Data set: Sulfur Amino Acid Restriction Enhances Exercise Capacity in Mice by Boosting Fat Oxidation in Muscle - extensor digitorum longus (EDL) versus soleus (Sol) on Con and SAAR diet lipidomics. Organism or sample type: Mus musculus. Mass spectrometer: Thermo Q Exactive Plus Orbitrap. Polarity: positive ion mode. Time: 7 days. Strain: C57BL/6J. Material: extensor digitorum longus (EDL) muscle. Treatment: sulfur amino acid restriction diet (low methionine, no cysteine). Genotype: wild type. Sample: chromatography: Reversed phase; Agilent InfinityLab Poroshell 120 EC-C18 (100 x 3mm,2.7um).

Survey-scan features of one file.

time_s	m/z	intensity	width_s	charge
470	339.289	3.7e5	10	1
471	424.342	2.4e6	10	1
471	678.479	1.2e6	12	1
473	297.082	1.7e6	9	1
473	556.442	1.6e6	12	1
473	371.101	9.4e5	9	1
473	299.061	8.0e5	9	-
473	411.093	5.4e5	9	1
473	434.169	3.8e5	9	1
473	389.111	3.6e5	7	1
473	399.250	3.5e5	10	1
474	542.426	4.6e5	12	1
476	512.301	1.7e6	15	1
476	634.452	1.3e6	10	1
476	517.256	7.5e5	13	1
477	316.284	6.9e5	12	1
477	335.125	6.3e5	10	1
478	642.342	5.9e5	12	1
480	305.247	3.3e6	9	1
480	287.237	1.8e6	9	1
480	590.426	1.5e6	10	1
480	327.229	6.2e5	9	1
480	301.141	5.7e5	13	1
480	688.520	5.5e5	12	1
481	614.484	3.1e6	12	1
481	454.374	5.6e5	10	1
483	400.342	6.3e6	10	1
484	546.400	1.4e6	10	1
484	644.494	8.3e5	13	1
484	574.316	6.1e5	12	1
486	293.208	4.9e5	46	1
487	600.468	1.2e6	13	1
487	520.340	3.8e5	16	1
489	463.356	1.5e6	9	1
489	702.400	4.4e5	10	1
489	410.347	4.3e5	12	1
490	672.526	3.3e6	12	1
490	502.374	1.2e6	12	1
492	430.258	4.3e5	12	1
493	287.237	2.2e6	13	1
493	556.442	1.7e6	13	1
495	426.357	5.0e6	9	1
495	702.536	4.5e5	12	1
496	312.362	9.7e5	12	1
496	458.347	8.1e5	12	1
498	512.416	1.8e6	12	1
498	730.567	1.6e6	10	1
499	403.232	1.8e6	10	1
499	476.322	6.2e5	10	1
499	425.214	5.8e5	10	1
499	329.159	5.3e5	9	1
499	502.337	4.0e5	10	1
499	490.337	3.9e5	10	1
501	658.510	6.4e5	13	1
502	496.340	5.1e6	10	1
502	399.358	6.7e5	10	1
502	518.322	4.4e5	9	1
504	468.389	1.8e6	12	1
505	463.130	2.0e6	9	1
505	371.101	1.9e6	9	1
505	297.082	1.5e6	9	1
505	311.294	1.0e6	10	1
505	445.120	9.7e5	9	1
505	508.188	7.0e5	9	1
505	480.157	6.5e5	9	1
505	299.061	5.7e5	10	-
505	562.235	5.3e5	9	1
505	485.112	4.8e5	9	1
505	615.487	3.5e5	12	-
507	490.316	4.8e5	12	1
510	424.363	1.6e6	12	1
511	570.458	1.3e6	13	1
514	522.356	3.9e5	11	1
517	526.432	1.6e6	14	1
517	380.337	7.5e5	11	1
517	301.216	5.5e5	17	1
517	307.263	4.0e5	21	1
519	363.310	7.7e5	11	1
523	482.406	1.8e6	12	1
523	344.316	5.0e5	11	1
528	428.374	1.6e6	11	1
528	319.284	5.8e5	9	1
528	628.500	4.5e5	15	1
531	438.379	1.7e6	12	1
532	287.237	1.4e6	11	1
532	327.229	4.3e5	9	1
538	584.474	6.1e5	15	1
540	454.389	3.7e5	9	1
541	540.447	8.8e5	15	1
541	394.352	8.0e5	12	1
541	377.326	3.6e5	12	1
543	554.176	4.4e6	10	1
543	371.101	2.6e6	10	1
543	582.208	6.8e5	10	1
543	636.254	5.5e5	9	1
543	537.150	5.2e5	10	1
543	355.070	3.6e5	10	-
549	303.232	3.9e5	16	1
550	496.421	9.6e5	15	1
552	524.371	2.7e6	11	1
558	697.645	7.4e5	10	1
558	353.341	7.3e5	10	1
559	269.099	1.2e6	12	1
559	452.394	9.7e5	15	1
562	717.614	3.5e6	12	1
562	739.596	8.5e5	10	1
562	816.719	4.2e5	10	1
562	725.520	3.7e5	10	2
565	703.508	4.5e5	10	2
570	408.368	5.4e5	13	1
570	681.495	4.2e5	10	2
573	256.263	7.7e5	10	1
573	659.482	4.2e5	12	2
574	313.216	4.5e5	9	1
576	451.303	6.1e5	15	1
576	446.347	4.5e5	15	1
577	637.468	4.3e5	12	2
580	429.321	7.4e5	16	1
581	615.455	4.1e5	10	2
581	700.557	3.8e5	10	1
583	445.120	7.3e5	10	1
583	494.173	4.2e5	9	1
584	593.442	3.8e5	12	2
586	628.195	4.7e6	10	1
586	371.101	5.7e5	10	1
586	313.273	3.7e5	12	1
587	656.226	3.8e5	10	1
589	656.531	3.8e5	10	1
589	571.429	3.6e5	10	2
590	282.279	1.9e6	12	1
593	699.603	1.3e6	13	1
600	681.650	7.3e7	8	1
600	768.754	7.3e6	8	1
600	754.739	6.3e6	8	1
600	780.754	5.0e6	8	1
600	782.771	2.2e6	8	1
600	739.702	1.9e6	8	1
600	777.718	1.4e6	13	1
600	798.765	1.2e6	8	1
600	726.707	9.3e5	8	1
600	705.637	6.8e5	7	1
600	763.703	6.4e5	7	1
600	840.775	4.3e5	7	1
600	663.639	4.1e5	13	1
600	826.759	3.6e5	8	1
602	625.587	8.2e5	10	1
603	749.685	3.7e5	15	-
604	701.025	4.2e5	13	1
606	701.618	1.9e8	14	1
606	723.599	2.6e7	14	1
606	797.687	1.5e6	20	1
606	718.644	1.3e6	13	1
606	568.478	4.5e5	10	1
607	800.722	2.3e7	15	1
607	788.723	1.7e7	18	1
607	774.707	1.6e7	18	1
607	746.676	1.2e7	17	1
607	818.733	5.4e6	15	1
607	665.596	2.2e6	14	1
607	683.608	2.1e6	14	1
607	760.691	1.4e6	18	1
607	790.702	1.4e6	15	1
607	384.325	1.4e6	14	1
607	739.574	9.5e5	14	1
607	811.702	4.3e5	18	1
607	702.207	4.0e5	13	1
608	783.671	2.0e6	17	1
608	948.718	4.8e5	10	1
610	759.671	3.9e6	20	1
610	732.660	6.3e5	17	-
610	832.712	4.3e5	25	1
610	816.717	3.7e5	30	1
611	846.728	7.4e5	25	1
611	860.744	6.4e5	22	1
614	265.252	2.5e6	10	1
614	365.302	2.2e6	10	1
614	283.262	2.0e6	10	1
614	325.309	1.6e6	10	1
615	904.692	5.3e5	10	1
618	395.388	5.1e5	9	1
621	860.666	6.2e5	11	1
623	699.604	1.3e6	11	1
623	365.222	6.1e5	9	1
623	786.707	3.7e5	13	1
625	411.310	4.3e5	16	1
627	428.336	8.9e5	11	1
627	433.292	4.1e5	11	1
628	816.640	7.8e5	10	1
628	715.633	3.7e5	11	1
633	702.213	3.5e6	10	1
634	568.191	1.2e6	9	1
634	772.614	9.0e5	11	1
636	709.680	9.6e5	10	1
636	284.294	5.7e5	11	1
640	729.650	4.2e6	11	1
640	816.754	8.2e5	10	1
640	828.754	6.2e5	11	1
640	751.631	5.0e5	10	1
643	728.587	8.8e5	10	1
650	310.310	2.6e6	10	1
650	684.562	8.8e5	11	1
651	332.292	4.9e5	11	1
658	640.535	9.2e5	11	1
668	596.509	7.4e5	10	1
671	336.326	1.2e6	10	1
678	776.232	2.5e6	9	1
678	552.483	6.6e5	11	1
681	360.325	7.3e5	9	1
684	642.210	1.2e6	10	1
688	391.284	6.9e7	11	1
688	490.389	1.2e7	11	1
688	413.265	1.0e7	11	1
688	464.373	1.0e7	11	1
688	478.389	8.5e6	11	1
688	436.341	4.8e6	11	1
688	279.159	4.0e6	11	1
688	803.542	2.8e6	10	1
688	798.587	1.8e6	9	1
688	450.357	9.0e5	11	1
688	429.240	5.0e5	11	1
688	365.105	3.7e5	493	1
690	492.404	1.8e6	11	1
690	508.457	5.6e5	11	1
691	596.222	4.0e5	10	1
694	371.315	1.1e6	10	1
703	312.326	4.4e5	12	1
714	338.341	7.3e7	10	1
714	360.323	1.2e7	11	1
714	675.676	7.2e6	9	1
714	321.315	2.0e6	10	1
714	697.658	1.2e6	9	1
714	437.446	8.0e5	11	1
714	383.399	7.0e5	11	1
724	850.250	1.6e6	10	1
724	760.675	7.5e5	18	1
724	423.214	3.7e5	80	1
726	585.240	1.1e6	11	1
726	783.672	8.9e5	33	1
733	637.624	3.3e6	11	1
733	716.228	1.1e6	9	1
733	724.728	7.6e5	11	1
734	710.712	5.7e5	10	1
738	756.697	3.3e6	11	1
738	702.647	1.7e6	11	1
738	739.645	4.5e5	13	1
740	657.593	1.6e7	10	1
740	744.697	4.4e6	13	1
740	730.681	3.5e6	13	1
740	679.574	1.5e6	10	1
740	758.713	1.3e6	13	1
740	639.581	8.6e5	10	1
740	715.645	7.7e5	11	1
740	674.619	4.8e5	10	1
741	366.372	1.0e6	10	1
741	670.241	4.2e5	10	1
747	388.357	1.1e6	9	1
747	419.315	6.0e5	33	1
754	663.640	8.2e5	14	1
755	704.522	7.4e5	13	1
761	683.608	4.4e6	14	1
761	770.713	1.3e6	16	1
761	728.666	4.8e5	13	1
761	705.589	3.6e5	14	1
763	782.713	7.3e5	16	1
767	924.270	9.3e5	9	1
767	671.608	4.9e5	11	1
771	340.357	1.1e6	10	1
774	778.538	4.1e6	10	1
774	730.538	2.3e6	17	1
774	904.591	5.6e5	10	1
774	800.520	4.1e5	10	1
775	828.553	5.1e5	14	1
777	754.538	1.1e6	10	1
778	366.372	1.3e6	10	1
780	790.247	5.4e5	9	1
784	836.542	1.1e6	17	1
787	665.655	2.4e7	11	1
787	752.760	5.7e6	10	1
787	738.744	3.5e6	10	1
787	764.759	2.8e6	11	1
787	766.776	1.9e6	10	1
787	782.770	1.2e6	11	1
787	723.708	9.8e5	10	1
787	761.723	8.9e5	14	1
787	710.712	6.9e5	11	1
787	747.707	3.9e5	11	1
788	804.552	1.0e7	11	1
788	703.574	5.6e6	10	1
788	613.271	3.5e6	10	1
788	826.534	9.3e5	11	1
788	725.556	6.9e5	10	1
788	618.226	3.7e5	8	1
788	647.643	3.6e5	11	1
790	786.505	5.6e5	10	1
791	756.553	3.9e6	22	1
791	780.553	3.2e6	13	1
792	685.624	1.0e8	13	1
792	772.728	1.9e7	14	1
792	784.728	1.8e7	14	1
792	758.712	1.3e7	15	1
792	707.604	9.2e6	13	1
792	730.681	8.8e6	14	1
792	802.738	4.8e6	20	1
792	702.648	4.5e6	13	1
792	743.676	3.0e6	17	1
792	767.676	2.0e6	14	1
792	830.733	9.9e5	14	1
792	844.749	7.1e5	17	1
792	716.665	5.8e5	14	1
792	816.718	5.6e5	24	1
792	723.580	4.2e5	8	1
792	386.341	3.6e5	13	1
794	667.612	4.6e6	13	1
794	781.692	1.7e6	14	1
794	795.707	5.0e5	13	1
795	531.407	1.8e7	11	1
795	618.512	2.5e6	11	1
795	630.512	1.6e6	13	1
795	604.496	1.5e6	13	1
795	648.523	4.0e5	11	1
797	706.537	6.5e6	11	1
797	553.389	2.6e6	13	1
797	632.528	8.4e5	11	1
797	576.465	5.3e5	15	1
798	728.519	6.8e5	11	1
799	421.284	1.1e6	10	1
801	609.592	3.6e5	14	1
802	762.506	2.3e6	11	1
802	792.553	1.2e6	11	1
802	784.488	4.3e5	11	1
804	744.553	5.7e5	11	1
804	854.570	4.4e5	10	1
806	830.569	1.2e7	11	1
806	852.550	1.3e6	11	1
806	729.590	4.3e5	13	1
806	768.553	3.5e5	11	1
808	705.590	3.7e5	13	1
809	782.569	5.0e6	11	1
809	806.568	4.4e6	11	1
809	828.551	4.9e5	11	1
811	447.346	1.6e6	11	1
811	564.429	5.8e5	11	1
812	390.336	1.2e6	8	1
814	732.553	2.2e7	13	1
814	754.535	2.1e6	13	1
815	550.628	1.2e6	13	1
816	818.568	6.0e5	13	1
819	699.639	6.8e5	13	1
821	832.584	8.4e5	11	1
821	794.569	3.7e5	16	1
822	788.522	7.9e6	8	1
822	810.503	1.5e6	8	1
822	832.485	4.5e5	8	1
823	740.522	5.4e5	10	1
825	720.553	6.8e5	10	1
825	790.702	5.0e5	30	-
826	913.528	3.7e5	6	-
828	829.051	5.2e5	7	-
829	806.569	2.1e8	11	1
829	828.549	1.3e7	13	1
829	963.905	6.5e6	13	1
829	844.524	5.6e5	11	1
829	864.621	4.7e5	8	1
829	807.301	4.2e5	10	1
830	838.536	9.1e5	11	1
830	805.843	4.0e5	7	1
830	817.557	3.6e5	10	2
832	758.569	8.0e7	11	1
832	780.551	4.3e6	14	1
833	782.568	6.6e7	11	1
833	785.577	1.7e6	8	1
835	983.874	4.3e7	13	1
836	804.551	4.2e6	13	1
836	384.325	1.3e6	20	1
836	805.052	3.8e5	13	-
839	746.569	1.6e6	11	1
839	693.686	1.1e6	11	1
840	832.584	1.3e7	10	1
840	854.566	1.2e6	10	1
843	784.583	1.4e7	20	-
843	786.591	1.8e6	18	-
844	808.583	3.7e7	11	1
844	764.522	2.9e7	10	1
844	731.605	1.2e7	10	1
844	713.654	5.8e6	11	1
844	830.566	2.8e6	11	1
844	758.713	2.7e6	103	1
844	730.681	1.9e6	77	-
844	812.759	1.2e6	11	1
844	735.636	4.1e5	10	1
846	786.503	3.7e6	11	1
846	716.521	1.6e6	10	1
846	800.758	1.0e6	13	1
846	753.587	9.9e5	11	1
847	641.302	9.2e6	11	1
847	740.522	1.8e6	10	1
847	808.486	5.8e5	11	1
847	646.258	5.8e5	10	1
849	760.692	3.6e5	27	1
850	785.588	6.6e6	18	-
